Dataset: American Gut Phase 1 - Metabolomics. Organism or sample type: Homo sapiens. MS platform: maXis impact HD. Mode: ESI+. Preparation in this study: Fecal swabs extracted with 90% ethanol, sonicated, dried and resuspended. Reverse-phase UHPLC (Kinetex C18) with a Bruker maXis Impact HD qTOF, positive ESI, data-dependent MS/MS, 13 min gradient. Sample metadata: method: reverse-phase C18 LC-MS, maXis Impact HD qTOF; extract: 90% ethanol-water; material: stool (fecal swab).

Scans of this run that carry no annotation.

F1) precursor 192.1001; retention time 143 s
[
134.0572/0.06
149.9651/0.07
156.1115/0.08
160.9547/0.11
167.9808/0.09
168.9472/0.05
170.9671/0.07
192.1009/1.00
]

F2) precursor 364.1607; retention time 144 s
[
124.0720/0.05
145.9344/0.04
152.9564/0.05
157.0560/0.05
188.0506/0.08
190.9962/0.05
204.1165/0.08
229.1307/0.04
270.0883/0.05
294.1815/0.06
302.1361/0.06
305.1550/1.00
306.1155/0.06
306.1578/0.07
307.0871/0.08
307.1620/0.04
327.1070/0.07
329.0463/0.05
344.1538/0.07
346.1329/0.07
356.1065/0.06
362.1313/0.09
]

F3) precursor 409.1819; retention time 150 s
[
140.0705/0.01
147.9828/0.02
156.0066/0.02
195.9513/0.03
204.0092/0.01
221.0148/0.02
251.8259/0.02
275.1644/0.02
286.1166/0.01
324.9292/0.02
346.1290/0.01
349.1792/0.09
350.1813/0.02
361.8295/0.02
365.9674/0.02
372.8450/0.02
383.9874/0.02
386.0098/0.02
391.1707/0.02
406.9798/0.02
407.1865/1.00
409.1834/0.38
]

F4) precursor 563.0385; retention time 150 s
[
92.0493/0.02
124.0706/0.01
149.0144/0.01
156.0096/0.06
237.0761/0.01
253.0731/0.01
271.0298/0.01
275.0327/0.02
290.0097/0.01
293.0132/1.00
294.0149/0.10
295.0104/0.11
321.0027/0.02
345.0116/0.02
364.0071/0.01
400.9680/0.02
458.8925/0.02
497.0566/0.01
518.5726/0.03
539.0839/0.01
560.0651/0.02
560.2305/0.01
]

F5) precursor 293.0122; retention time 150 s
[
86.0938/0.04
152.0701/0.04
162.0433/0.07
162.0915/0.06
174.1276/0.05
175.0577/0.10
175.0854/0.08
184.1347/0.13
199.0562/0.08
199.0957/0.06
199.9493/0.07
230.0952/0.07
245.0827/0.05
251.9891/0.06
275.1705/0.07
276.1603/0.07
289.0851/0.06
293.0136/1.00
]

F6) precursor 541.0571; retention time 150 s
[
108.0429/0.03
116.0300/0.02
132.1436/0.01
156.0109/0.45
157.0122/0.02
158.0084/0.02
269.1392/0.02
271.0319/1.00
272.0335/0.13
273.0258/0.11
283.0427/0.01
317.1263/0.01
327.9351/0.01
335.0302/0.01
407.0646/0.02
413.2054/0.01
422.9957/0.01
461.9767/0.01
]

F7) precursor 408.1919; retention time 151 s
[
349.1816/0.56
350.1831/0.11
398.3728/0.03
408.1923/1.00
]

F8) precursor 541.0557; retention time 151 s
[
89.0561/0.05
92.0492/0.03
107.0366/0.03
108.0461/0.04
120.0517/0.03
123.0776/0.03
156.0096/0.43
157.0149/0.06
158.0042/0.05
176.0964/0.03
205.0550/0.03
217.0284/0.03
236.9019/0.03
269.0924/0.03
270.9768/0.03
271.0312/1.00
272.0351/0.11
273.0248/0.11
362.9867/0.03
424.0770/0.03
488.9916/0.03
520.6959/0.03
]

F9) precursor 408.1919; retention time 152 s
[
140.0031/0.03
349.1812/0.63
350.1925/0.04
405.2326/0.03
408.1918/1.00
]

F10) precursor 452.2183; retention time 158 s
[
393.2094/0.58
394.2100/0.12
395.2097/0.03
452.2178/1.00
]

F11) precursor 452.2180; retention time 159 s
[
393.1676/0.04
393.2082/0.50
394.2146/0.09
452.2193/1.00
]

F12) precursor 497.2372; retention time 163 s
[
218.9057/0.04
232.0151/0.04
235.0392/0.03
277.0922/0.04
281.1312/0.05
299.0245/0.04
318.0768/0.03
347.1453/0.04
375.0723/0.03
391.1192/0.04
403.9851/0.04
407.1880/0.03
419.2234/0.03
433.9411/0.04
435.2715/0.05
437.2176/0.06
438.2657/0.05
474.0849/0.06
477.3174/0.04
491.1169/0.04
495.2397/0.70
497.2360/1.00
]

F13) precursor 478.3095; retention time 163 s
[
87.0431/0.04
89.0577/0.32
133.0844/0.53
134.0879/0.03
175.0954/0.03
177.1114/0.22
178.1154/0.04
221.1365/0.09
222.1371/0.02
265.1633/0.03
283.1834/0.02
309.1915/0.05
371.2230/0.05
415.2533/0.05
416.2670/0.03
459.2809/1.00
460.2799/0.18
461.2920/0.04
476.2059/0.02
476.2423/0.04
476.3064/0.62
478.3117/0.06
]

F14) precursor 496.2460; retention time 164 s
[
377.1970/0.03
437.2329/0.47
438.2331/0.11
439.2369/0.05
492.5565/0.02
496.2455/1.00
]

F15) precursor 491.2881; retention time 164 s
[
87.0409/0.16
89.0572/0.22
90.0633/0.04
103.0371/0.45
133.0852/0.17
147.0624/0.12
178.1172/0.05
191.0896/0.08
221.1387/0.07
234.1281/0.07
235.1154/0.12
236.1179/0.04
243.1201/0.05
279.1395/0.08
323.1580/0.06
396.1428/0.04
437.2344/0.40
463.5121/0.04
470.4308/0.05
473.2577/1.00
474.2642/0.28
491.2857/0.17
]

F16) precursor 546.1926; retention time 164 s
[
209.1306/0.08
251.0949/0.08
319.0850/0.08
325.0080/0.08
330.0246/0.10
379.0587/0.08
385.0872/0.26
401.1913/0.08
403.0349/0.09
403.0935/1.00
404.0926/0.17
451.0840/0.13
481.2653/0.34
482.2639/0.10
497.2309/0.09
505.0939/0.14
509.5939/0.08
525.0780/0.09
525.1340/0.08
529.2142/0.08
544.1703/0.13
546.1920/0.36
]

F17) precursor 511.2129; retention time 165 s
[
189.0435/0.02
217.0123/0.03
245.0673/0.02
252.0604/0.02
281.1562/0.02
303.0318/0.02
303.7626/0.02
382.9690/0.02
393.2087/0.10
395.2201/0.02
412.0670/0.03
439.1817/0.02
442.2492/0.02
451.2176/0.13
452.2019/0.03
455.0253/0.03
482.2632/0.03
486.9217/0.03
491.2602/0.03
509.1483/0.03
509.2204/1.00
511.2070/0.35
]

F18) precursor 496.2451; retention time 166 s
[
174.0307/0.04
175.1488/0.05
196.0720/0.04
212.8921/0.05
286.0096/0.04
313.0541/0.04
326.8575/0.04
345.1549/0.05
347.1232/0.05
356.1168/0.05
365.1381/0.04
390.0767/0.04
393.2105/0.06
394.1412/0.06
416.1476/0.05
436.9094/0.04
437.1714/0.04
437.2339/0.68
438.2444/0.04
477.2695/0.07
490.1898/0.05
496.2438/1.00
]

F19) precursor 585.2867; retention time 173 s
[
101.0515/0.04
107.0879/0.06
224.8765/0.04
229.9099/0.04
232.0846/0.04
238.9508/0.05
326.9984/0.04
350.9868/0.04
352.0546/0.04
371.0779/0.05
393.2065/0.04
422.8717/0.04
422.9901/0.03
441.2511/0.03
444.1857/0.04
457.9849/0.05
506.4043/0.05
524.9799/0.04
529.7736/0.05
583.2402/0.04
583.2917/0.21
585.2879/1.00
]

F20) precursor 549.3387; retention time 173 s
[
87.0429/0.03
89.0577/0.67
90.0614/0.11
103.0368/0.04
119.0673/0.03
131.0699/0.03
133.0848/0.73
134.0894/0.04
175.0959/0.05
177.1112/0.50
221.1390/0.12
222.1375/0.03
265.1655/0.05
309.1935/0.03
327.1972/0.04
353.2157/0.06
503.2988/0.04
531.2709/0.03
547.2456/0.03
547.3322/1.00
547.4136/0.02
549.3372/0.09
]

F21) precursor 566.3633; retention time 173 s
[
87.0443/0.02
89.0578/0.33
90.0610/0.02
131.0682/0.04
133.0840/0.40
134.0935/0.02
175.0945/0.02
177.1119/0.20
178.1082/0.02
212.1321/0.01
221.1389/0.06
265.1579/0.02
309.1924/0.03
371.2244/0.02
397.2451/0.03
547.2347/0.02
547.3306/0.58
548.3398/0.17
549.3320/0.04
564.2847/0.02
564.3586/1.00
566.3636/0.06
]

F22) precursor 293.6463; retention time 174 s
[
124.9905/0.43
125.0823/0.45
139.0470/0.66
144.0429/0.50
144.9995/0.48
150.0532/0.59
152.0556/0.59
161.0919/0.60
163.0246/0.48
177.1116/0.66
181.0382/0.47
189.0452/0.71
190.0876/0.48
207.0767/0.74
209.0807/0.50
234.0706/0.47
247.1300/0.55
251.0802/0.45
257.0709/0.64
271.1187/1.00
272.1236/0.64
278.0956/0.50
]

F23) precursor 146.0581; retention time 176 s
[
84.0778/0.05
91.0508/0.03
104.0084/0.11
105.9372/0.04
117.0565/0.09
118.0639/1.00
119.0676/0.03
130.0884/0.03
131.9570/0.06
146.0590/0.67
]

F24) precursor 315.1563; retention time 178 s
[
89.0573/0.07
99.9872/0.04
145.0172/0.11
163.0261/0.06
166.0907/0.09
173.0293/0.05
174.0727/0.07
180.8913/0.05
183.0773/0.05
186.9985/0.06
188.1001/0.05
205.0924/0.05
210.1130/0.04
233.0675/0.11
240.1148/0.06
249.1160/0.06
251.0887/0.07
273.1321/0.05
276.1382/0.05
284.1415/0.05
293.1444/0.13
315.1574/1.00
]

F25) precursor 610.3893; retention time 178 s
[
87.0466/0.02
89.0588/0.32
90.0620/0.02
131.0677/0.02
133.0849/0.33
134.0901/0.05
177.1126/0.05
178.1143/0.02
221.1349/0.02
265.1611/0.03
309.1950/0.02
485.2964/0.02
547.3203/0.02
591.2917/0.03
591.3555/0.45
592.2711/0.02
592.3675/0.12
593.3562/0.04
608.1895/0.02
608.2719/0.02
608.3848/1.00
610.3865/0.07
]

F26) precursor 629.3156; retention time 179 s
[
296.1201/0.03
311.1455/0.03
315.0576/0.04
321.0443/0.03
329.0840/0.03
335.1501/0.05
336.9084/0.04
382.1905/0.04
422.9146/0.03
430.3449/0.04
438.1338/0.03
486.4063/0.07
527.6297/0.03
549.1992/0.03
567.1698/0.04
569.3069/0.08
569.3541/0.04
570.3074/0.04
587.1462/0.03
627.2145/0.05
627.3195/1.00
629.3163/0.64
]

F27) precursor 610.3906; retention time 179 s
[
89.0580/0.36
91.0730/0.04
131.0680/0.05
133.0851/0.57
134.0881/0.04
159.1030/0.03
177.1119/0.16
178.1181/0.05
179.1240/0.03
185.0904/0.03
221.1389/0.08
265.1634/0.05
274.1552/0.03
526.4833/0.03
551.3135/0.03
591.2987/0.06
591.3605/0.63
592.3626/0.09
593.3699/0.04
608.3299/0.06
608.3834/1.00
610.3912/0.10
]

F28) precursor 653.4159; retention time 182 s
[
87.0406/0.06
89.0584/0.87
90.0624/0.05
126.0548/0.04
131.0676/0.04
133.0847/0.53
134.0879/0.08
177.1134/0.40
221.1365/0.05
329.1472/0.05
377.2008/0.05
416.2559/0.05
441.2701/0.05
454.2060/0.04
469.7234/0.05
546.0945/0.05
611.7005/0.05
618.3812/0.04
635.3832/1.00
636.3858/0.29
637.3836/0.04
653.4160/0.84
]

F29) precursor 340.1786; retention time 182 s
[
93.0695/0.02
97.0611/0.03
122.0652/0.02
133.0831/0.05
137.0803/0.02
165.0653/0.03
166.1203/0.02
173.0697/0.03
178.1099/0.03
188.1002/0.02
198.0876/0.02
216.1306/0.02
232.1300/0.05
239.0663/0.03
243.0321/0.03
249.1313/0.03
251.0828/0.02
259.8486/0.02
267.0218/0.02
317.1367/0.03
338.2245/0.03
340.1789/1.00
]

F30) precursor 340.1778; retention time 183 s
[
95.0486/0.05
107.0838/0.06
112.0754/0.05
126.0520/0.10
133.0853/0.04
163.0728/0.05
174.0350/0.04
183.1093/0.04
191.0830/0.05
214.9864/0.04
233.0716/0.05
236.8412/0.06
244.1402/0.05
270.1495/0.04
279.1558/0.04
288.9806/0.04
297.1419/0.05
317.1623/0.05
337.1723/0.08
337.6701/0.05
338.6547/0.05
340.1777/1.00
]

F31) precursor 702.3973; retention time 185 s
[
181.0823/0.02
259.0971/0.03
347.0971/0.04
347.1606/0.03
366.9710/0.02
394.0954/0.02
415.0100/0.02
432.1245/0.02
436.0358/0.02
520.1740/0.02
530.1518/0.03
558.1586/0.02
563.7337/0.03
582.1492/0.02
598.7015/0.02
600.1799/0.03
621.5666/0.03
643.9899/0.03
644.0175/0.03
653.3743/0.02
662.0335/0.04
702.3961/1.00
]

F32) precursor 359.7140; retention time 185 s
[
133.0859/0.84
139.0495/0.51
139.1238/0.57
144.0743/0.75
145.0169/0.83
177.1143/0.46
188.0979/0.46
189.0477/0.43
190.0501/0.54
210.1050/0.52
214.1350/0.44
221.1306/0.56
249.1157/0.44
250.1254/0.44
276.0452/0.52
314.1636/0.51
315.1571/0.56
342.1432/1.00
350.2296/0.60
351.2009/0.49
351.6922/0.44
358.1245/0.59
]

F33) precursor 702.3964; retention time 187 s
[
207.0654/0.03
346.1360/0.02
383.0795/0.02
385.1359/0.02
425.1046/0.03
442.5391/0.02
524.5428/0.03
576.4290/0.03
587.0903/0.02
592.0322/0.02
595.6393/0.03
597.0057/0.03
604.2418/0.02
614.1614/0.03
628.6645/0.04
643.2331/0.03
644.0184/0.09
652.5629/0.05
655.5339/0.03
683.5161/0.03
698.3541/0.03
702.3950/1.00
]

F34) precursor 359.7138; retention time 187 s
[
90.0630/0.45
131.0816/0.71
135.0922/0.60
158.1107/0.62
159.0867/0.56
166.1003/0.98
177.1102/0.56
188.0347/0.60
188.1192/0.58
210.1117/0.51
213.0550/0.60
221.1334/1.00
235.1492/0.51
237.0114/0.73
254.1365/0.56
281.1112/0.76
284.1783/0.45
303.1333/0.49
331.1638/0.64
337.6632/0.47
340.1976/0.80
358.1730/0.60
]

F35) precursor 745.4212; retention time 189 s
[
135.0915/0.02
211.0666/0.02
227.0031/0.02
275.1135/0.02
354.2305/0.02
408.0226/0.02
477.1706/0.02
564.2388/0.02
591.0983/0.02
614.6505/0.02
629.2000/0.02
645.0336/0.02
678.0684/0.02
694.9031/0.02
708.3101/0.02
711.0766/0.02
712.1477/0.03
740.4482/0.02
741.3944/0.03
741.4718/0.06
743.4675/0.04
745.4214/1.00
]

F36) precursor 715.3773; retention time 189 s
[
127.0352/0.06
248.8161/0.06
283.1022/0.06
409.0080/0.06
413.1064/0.06
457.0039/0.06
500.2124/0.07
513.0869/0.06
513.6942/0.05
517.1877/0.06
526.4454/0.06
527.2106/0.07
544.0790/0.07
565.1049/0.06
622.0383/0.08
657.3665/0.09
662.9106/0.06
678.9745/0.07
712.4402/0.06
713.2274/0.08
713.4252/0.06
715.3701/1.00
]

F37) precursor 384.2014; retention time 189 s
[
88.0482/0.04
89.0639/0.04
90.0602/0.04
119.0117/0.03
120.0482/0.03
122.0638/0.04
133.0807/0.06
145.0195/0.04
166.0929/0.06
173.0878/0.04
174.1046/0.03
177.1169/0.06
194.0629/0.04
201.1133/0.04
208.0515/0.03
210.1049/0.03
260.1253/0.11
291.9370/0.04
373.2264/0.05
382.2003/0.10
382.6913/0.04
384.2043/1.00
]

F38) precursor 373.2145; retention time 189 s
[
80.0543/0.21
89.0582/1.00
133.0841/0.77
144.0733/0.40
148.1141/0.13
155.1001/0.10
166.0884/0.42
173.0347/0.12
177.1111/0.68
179.1249/0.10
184.1133/0.09
188.1016/0.17
208.1435/0.10
210.1081/0.10
218.8542/0.09
221.1306/0.09
229.9145/0.09
247.9427/0.09
276.1505/0.10
349.0014/0.09
353.1494/0.09
360.0167/0.11
]

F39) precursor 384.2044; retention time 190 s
[
89.0587/0.08
90.9810/0.02
91.0637/0.02
130.0208/0.02
144.0764/0.10
166.0903/0.05
178.1177/0.03
187.0864/0.03
195.0195/0.03
205.0192/0.02
210.1130/0.02
254.1374/0.03
260.1231/0.06
264.0479/0.03
264.1237/0.03
289.0867/0.02
296.9936/0.02
340.9947/0.02
381.1902/0.05
381.7033/0.05
382.1978/0.04
384.2050/1.00
]

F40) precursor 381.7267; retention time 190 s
[
89.0608/0.92
126.0909/0.19
133.0822/1.00
146.0894/0.18
155.0929/0.23
166.0893/0.38
177.1103/0.28
178.1073/0.18
188.1024/0.37
189.0459/0.22
201.1119/0.19
210.1158/0.53
255.0798/0.17
260.1283/0.26
265.1602/0.17
277.0978/0.23
287.1401/0.17
351.0192/0.17
359.7014/0.21
364.4470/0.17
370.0257/0.28
373.2159/0.51
]

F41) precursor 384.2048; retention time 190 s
[
89.0594/0.10
144.0763/0.10
163.0869/0.05
166.0945/0.07
176.0819/0.05
187.0959/0.06
233.1287/0.05
260.1232/0.21
263.0251/0.04
271.9278/0.06
278.9773/0.07
305.1870/0.05
318.0343/0.08
338.1697/0.06
356.1982/0.06
359.7464/0.05
373.7089/0.05
381.6896/0.04
382.1146/0.05
382.1970/0.05
382.2473/0.05
384.2035/1.00
]

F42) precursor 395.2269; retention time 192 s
[
89.0581/1.00
92.0596/0.12
133.0833/0.59
134.0826/0.12
137.1295/0.12
144.0755/0.51
151.0683/0.11
155.0979/0.38
166.0876/0.55
177.1109/0.30
178.1126/0.12
188.1005/0.53
195.0992/0.10
210.1182/0.17
221.1089/0.10
232.1440/0.14
233.1330/0.14
276.1576/0.11
359.0573/0.11
362.8412/0.12
384.2395/0.20
393.2066/0.17
]

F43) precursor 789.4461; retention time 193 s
[
89.0580/0.03
91.0622/0.02
157.0996/0.02
178.1097/0.02
265.0699/0.02
295.1723/0.02
328.8950/0.02
355.0502/0.02
370.9980/0.02
511.1288/0.02
571.0482/0.02
674.0521/0.02
675.5073/0.02
716.9476/0.02
718.9861/0.02
732.0425/0.02
755.1837/0.02
768.4626/0.03
774.4439/0.02
785.4891/0.03
786.4910/0.02
789.4479/1.00
]

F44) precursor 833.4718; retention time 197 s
[
117.0660/0.06
121.0784/0.05
133.0821/0.06
197.0591/0.06
211.1554/0.07
403.0996/0.06
403.1810/0.06
409.0515/0.07
432.1092/0.05
436.0576/0.07
445.1403/0.08
506.2011/0.06
564.5185/0.06
603.2597/0.06
622.1185/0.05
622.4382/0.07
627.9630/0.06
664.3712/0.08
684.3195/0.06
793.1494/0.05
831.5447/0.13
833.4780/1.00
]

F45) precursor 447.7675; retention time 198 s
[
89.0583/0.59
90.0620/0.15
133.0846/1.00
166.0940/0.34
177.1076/0.27
188.0646/0.15
210.1168/0.21
232.1300/0.37
240.1070/0.14
254.1389/0.55
274.1932/0.23
276.1505/0.14
277.1465/0.16
325.1464/0.21
388.1583/0.16
423.1811/0.26
428.2541/0.17
431.1842/0.16
436.7766/0.20
439.2493/0.32
439.7499/0.42
445.3072/0.18
]

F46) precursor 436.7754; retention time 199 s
[
89.0584/1.00
131.0705/0.21
133.0846/0.49
144.0757/0.36
146.0984/0.12
155.0979/0.40
164.1007/0.14
166.0914/0.31
175.1003/0.21
177.1131/0.38
199.1226/0.30
210.1166/0.21
212.1311/0.13
221.1378/0.35
243.1531/0.26
265.1784/0.21
309.1816/0.14
393.1451/0.12
417.2089/0.12
428.7761/0.12
435.1613/0.14
435.2154/0.20
]

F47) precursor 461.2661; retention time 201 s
[
87.0419/0.14
89.0584/1.00
102.0661/0.07
131.0709/0.09
133.0848/0.62
144.0762/0.31
166.0865/0.16
175.0941/0.18
177.1154/0.21
188.1025/0.17
199.1028/0.07
199.1206/0.18
210.1149/0.11
221.1393/0.19
222.1321/0.07
232.1295/0.18
243.1560/0.15
265.1714/0.10
311.0659/0.07
353.2214/0.22
454.7331/0.08
461.2632/0.15
]

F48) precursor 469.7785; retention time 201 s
[
89.0582/1.00
90.0682/0.12
133.0846/0.47
144.0769/0.32
166.0890/0.51
177.1109/0.40
189.1156/0.10
210.1056/0.12
232.1260/0.18
243.0186/0.11
254.1440/0.16
276.1643/0.16
295.7008/0.12
341.1628/0.18
386.2293/0.11
397.2427/0.12
425.1783/0.13
450.2783/0.12
461.2684/0.37
461.7673/0.23
462.2673/0.11
468.2264/0.11
]

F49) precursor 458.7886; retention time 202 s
[
89.0574/1.00
132.0775/0.11
133.0832/0.95
144.0783/0.47
155.1004/0.23
166.0902/0.18
171.1034/0.11
177.1134/0.84
199.1317/0.16
210.1176/0.28
221.1408/0.32
243.1495/0.33
274.1595/0.11
283.1635/0.12
303.1367/0.15
304.1379/0.13
309.1952/0.11
321.0791/0.13
397.2372/0.12
456.3369/0.11
457.1965/0.25
457.2836/0.13
]

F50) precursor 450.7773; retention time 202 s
[
87.0405/0.14
89.0583/0.60
102.0714/0.19
124.0805/0.56
131.0692/0.09
133.0867/1.00
146.0944/0.35
154.9884/0.09
155.0930/0.15
159.0485/0.09
177.1081/0.23
190.0954/0.09
199.1166/0.09
214.1038/0.09
221.1360/0.12
235.0487/0.09
289.2147/0.11
358.7964/0.09
369.7014/0.10
409.0715/0.11
415.2467/0.12
430.1948/0.10
]

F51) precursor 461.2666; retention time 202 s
[
89.0575/1.00
90.0599/0.21
117.0895/0.10
124.0789/0.13
133.0845/0.53
144.0745/0.34
166.0893/0.17
175.0979/0.16
177.1110/0.21
188.1059/0.19
200.0637/0.11
210.1192/0.24
221.1403/0.28
232.1283/0.14
234.0748/0.10
254.1425/0.20
265.1694/0.11
274.1806/0.14
293.1231/0.10
296.9644/0.12
399.1905/0.12
429.1398/0.13
]

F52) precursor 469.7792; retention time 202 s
[
81.0364/0.26
89.0582/1.00
103.0327/0.30
133.0823/0.79
166.0890/0.77
173.0759/0.51
177.1128/0.77
188.1045/0.25
199.1197/0.27
261.0808/0.26
261.1280/0.27
265.1637/0.38
293.0940/0.25
309.1126/0.27
396.7277/0.31
459.7875/0.32
461.2098/0.55
461.2675/0.57
466.8854/0.27
467.1517/0.43
468.1514/0.34
468.2326/0.46
]

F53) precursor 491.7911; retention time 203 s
[
83.0471/0.17
89.0582/1.00
133.0814/0.56
134.0890/0.26
159.0909/0.16
162.0907/0.19
166.0908/0.17
188.0995/0.28
199.1228/0.16
210.1157/0.36
221.1378/0.25
254.1451/0.21
263.1486/0.26
264.0878/0.18
275.1179/0.26
276.1469/0.20
412.3197/0.28
480.5857/0.19
483.2781/0.65
483.7841/0.30
488.5577/0.17
489.3042/0.19
]

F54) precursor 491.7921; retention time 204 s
[
89.0558/0.98
120.9987/0.18
133.0861/0.70
144.0723/0.26
146.0887/0.16
166.0855/0.37
171.0986/0.16
175.0914/0.19
177.1095/0.42
184.0397/0.16
210.1139/0.26
222.1364/0.16
261.1362/0.22
265.1644/0.18
276.1596/0.22
298.1584/0.17
347.1614/0.18
472.7906/0.18
480.8056/0.29
483.2844/1.00
483.7849/0.50
489.2328/0.20
]

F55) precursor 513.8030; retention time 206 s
[
87.0423/0.18
89.0590/1.00
105.0744/0.15
133.0843/0.89
144.0767/0.26
166.0930/0.28
177.1100/0.37
188.1019/0.46
232.1284/0.43
254.1352/0.26
310.1978/0.18
321.1846/0.16
357.1138/0.16
393.1996/0.15
450.7793/0.15
473.1029/0.17
494.8162/0.26
495.2351/0.20
495.3057/0.17
502.7716/0.18
505.2883/0.56
505.7869/0.39
]

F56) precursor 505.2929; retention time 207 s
[
87.0437/0.19
89.0574/0.93
131.0689/0.14
133.0850/1.00
134.0868/0.21
144.0742/0.24
144.8842/0.13
166.0900/0.59
175.0919/0.11
177.0388/0.12
177.1112/0.64
188.1030/0.26
206.0229/0.17
210.1159/0.12
221.1381/0.25
232.1325/0.45
265.1667/0.11
283.1801/0.13
301.1624/0.13
333.1306/0.11
494.8124/0.15
502.2199/0.12
]

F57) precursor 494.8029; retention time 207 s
[
87.0384/0.15
89.0578/1.00
102.0660/0.15
124.0809/0.16
131.0689/0.07
133.0854/0.37
155.0988/0.22
177.1088/0.40
189.1082/0.08
193.0457/0.09
199.1278/0.12
210.1149/0.07
221.1371/0.29
243.1572/0.12
251.1389/0.07
265.1658/0.15
271.1180/0.07
357.1763/0.07
369.0945/0.07
415.0554/0.09
479.0207/0.07
483.7086/0.06
]

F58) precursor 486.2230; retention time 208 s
[
117.0831/0.15
138.0886/0.20
168.0657/0.33
182.0798/0.23
211.0814/0.09
241.0990/0.09
244.0924/0.13
270.1124/0.09
285.1182/0.11
286.0975/0.18
293.1739/0.08
345.1094/0.08
345.1454/0.21
349.1398/1.00
350.1319/0.17
363.1393/0.15
437.2176/0.09
438.2943/0.15
448.1843/0.09
449.0691/0.08
469.1129/0.09
484.3156/0.11
]

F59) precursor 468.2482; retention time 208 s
[
89.0585/0.03
184.1053/0.03
197.1045/0.05
211.1210/0.07
225.1371/0.05
226.1431/0.02
269.1284/0.07
270.1299/0.02
271.1436/0.07
273.1628/0.03
284.1536/0.03
285.1595/0.26
286.1634/0.10
301.1514/0.11
330.1512/0.03
343.1639/0.12
344.1732/0.83
345.1326/0.03
345.1762/0.20
346.1800/0.04
443.2751/0.02
468.2496/1.00
]

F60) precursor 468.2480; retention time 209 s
[
191.0002/0.02
197.1067/0.08
211.1218/0.09
212.1267/0.06
213.0995/0.03
213.1340/0.04
225.1381/0.07
239.1545/0.03
270.1335/0.08
271.1461/0.03
272.1506/0.04
283.1425/0.03
284.1593/0.03
285.1613/0.23
286.1634/0.09
301.1484/0.04
329.1505/0.04
343.1634/0.16
344.1723/1.00
345.1783/0.18
346.1823/0.03
468.2500/0.65
]
